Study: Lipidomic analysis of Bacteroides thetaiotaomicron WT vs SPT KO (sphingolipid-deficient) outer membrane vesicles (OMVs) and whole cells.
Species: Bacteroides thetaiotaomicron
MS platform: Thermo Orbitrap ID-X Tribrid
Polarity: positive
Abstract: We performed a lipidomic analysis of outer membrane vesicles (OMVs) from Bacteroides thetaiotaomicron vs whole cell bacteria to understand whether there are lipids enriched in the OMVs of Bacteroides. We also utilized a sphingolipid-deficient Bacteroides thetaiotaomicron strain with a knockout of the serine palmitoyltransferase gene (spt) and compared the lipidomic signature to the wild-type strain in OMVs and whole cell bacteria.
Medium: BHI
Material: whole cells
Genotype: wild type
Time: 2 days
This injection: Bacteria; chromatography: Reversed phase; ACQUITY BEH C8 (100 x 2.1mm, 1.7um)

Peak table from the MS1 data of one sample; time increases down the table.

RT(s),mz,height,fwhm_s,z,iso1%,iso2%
22,246.206,1.3e5,5,-,-,-
22,290.177,4.0e5,2,2,23,-
22,508.273,9.6e4,2,1,17,-
25,224.128,2.1e5,7,-,-,-
25,278.233,9.5e4,6,-,-,-
25,239.223,7.9e4,2,-,-,-
25,260.222,7.3e4,6,-,-,-
25,266.161,7.2e4,2,-,-,-
25,258.218,1.7e5,2,-,-,-
25,259.213,1.7e5,2,-,-,-
25,272.197,1.6e5,2,-,-,-
26,324.189,3.1e5,2,-,-,-
26,228.171,3.0e5,2,-,-,-
26,284.197,2.2e5,2,-,-,-
26,399.145,1.4e5,2,-,-,-
26,284.137,3.8e5,2,-,-,-
26,463.259,2.0e5,2,-,-,-
26,303.185,1.9e5,2,-,-,-
27,379.238,3.8e5,2,-,-,-
27,385.188,4.2e5,1,-,-,-
27,686.099,7.9e4,3,-,-,-
27,446.671,4.9e5,1,-,-,-
27,793.462,4.8e5,1,-,-,-
27,448.668,4.7e5,1,-,-,-
27,780.446,4.6e5,1,-,-,-
27,434.691,4.6e5,1,-,-,-
27,777.488,4.6e5,1,-,-,-
27,772.532,4.5e5,1,-,-,-
27,508.624,4.3e5,1,-,-,-
27,566.582,4.2e5,1,-,-,-
27,769.574,4.1e5,1,-,-,-
27,784.440,4.1e5,1,-,-,-
27,765.580,4.0e5,1,-,-,-
27,770.536,4.0e5,1,-,-,-
27,788.506,4.0e5,1,-,-,-
27,388.712,3.8e5,1,-,-,-
27,774.530,3.7e5,1,-,-,-
27,428.700,3.7e5,1,-,-,-
27,775.491,3.6e5,1,-,-,-
27,760.624,3.5e5,2,-,-,-
27,779.485,3.5e5,1,-,-,-
27,314.779,3.5e5,1,-,-,-
27,795.459,3.4e5,1,-,-,-
27,790.503,3.4e5,1,-,-,-
27,791.465,3.3e5,1,-,-,-
27,802.411,3.1e5,1,-,-,-
27,786.509,3.1e5,1,-,-,-
27,390.709,3.1e5,1,-,-,-
27,814.391,3.1e5,1,-,-,-
27,370.741,2.9e5,1,-,-,-
27,450.665,2.8e5,1,-,-,-
27,486.658,2.8e5,1,-,-,-
27,794.423,2.7e5,1,-,-,-
27,786.437,2.7e5,1,-,-,-
27,552.605,2.5e5,1,-,-,-
27,494.647,2.4e5,1,-,-,-
27,812.394,2.4e5,1,-,-,-
27,816.388,2.3e5,1,-,-,-
27,781.482,2.3e5,1,-,-,-
27,376.732,2.2e5,1,-,-,-
27,972.293,2.2e5,1,-,-,-
27,797.456,2.2e5,1,-,-,-
27,974.290,2.2e5,1,-,-,-
27,312.782,2.1e5,1,-,-,-
27,316.776,2.1e5,1,-,-,-
27,916.331,2.0e5,1,-,-,-
27,956.319,2.0e5,1,-,-,-
27,773.494,2.0e5,1,-,-,-
27,809.435,2.0e5,1,-,-,-
27,568.579,2.0e5,1,-,-,-
27,856.376,1.9e5,1,-,-,-
27,784.512,1.9e5,1,-,-,-
27,768.540,1.9e5,1,-,-,-
27,444.674,1.9e5,1,-,-,-
27,914.334,1.8e5,1,-,-,-
27,958.316,1.8e5,1,-,-,-
27,580.559,1.8e5,1,-,-,-
27,502.632,1.8e5,1,-,-,-
27,522.601,1.7e5,1,-,-,-
27,510.621,1.7e5,1,-,-,-
27,970.296,1.6e5,1,-,-,-
27,274.792,1.6e5,1,-,-,-
27,582.556,1.5e5,1,-,-,-
27,960.313,1.5e5,1,-,-,-
27,818.385,1.5e5,1,-,-,-
27,640.515,1.5e5,1,-,-,-
27,900.357,1.5e5,1,-,-,-
27,898.360,1.5e5,1,-,-,-
27,804.408,1.5e5,1,-,-,-
27,436.688,1.4e5,1,-,-,-
27,560.591,1.3e5,1,-,-,-
27,524.598,1.3e5,1,-,-,-
27,404.686,9.6e4,1,-,-,-
27,748.715,9.2e4,2,-,-,-
27,452.662,8.7e4,1,-,-,-
27,538.701,8.0e4,2,-,-,-
28,419.233,1.9e5,2,-,-,-
28,286.151,1.7e5,2,-,-,-
28,664.117,1.3e5,5,1,21,-
28,229.118,1.0e5,2,-,-,-
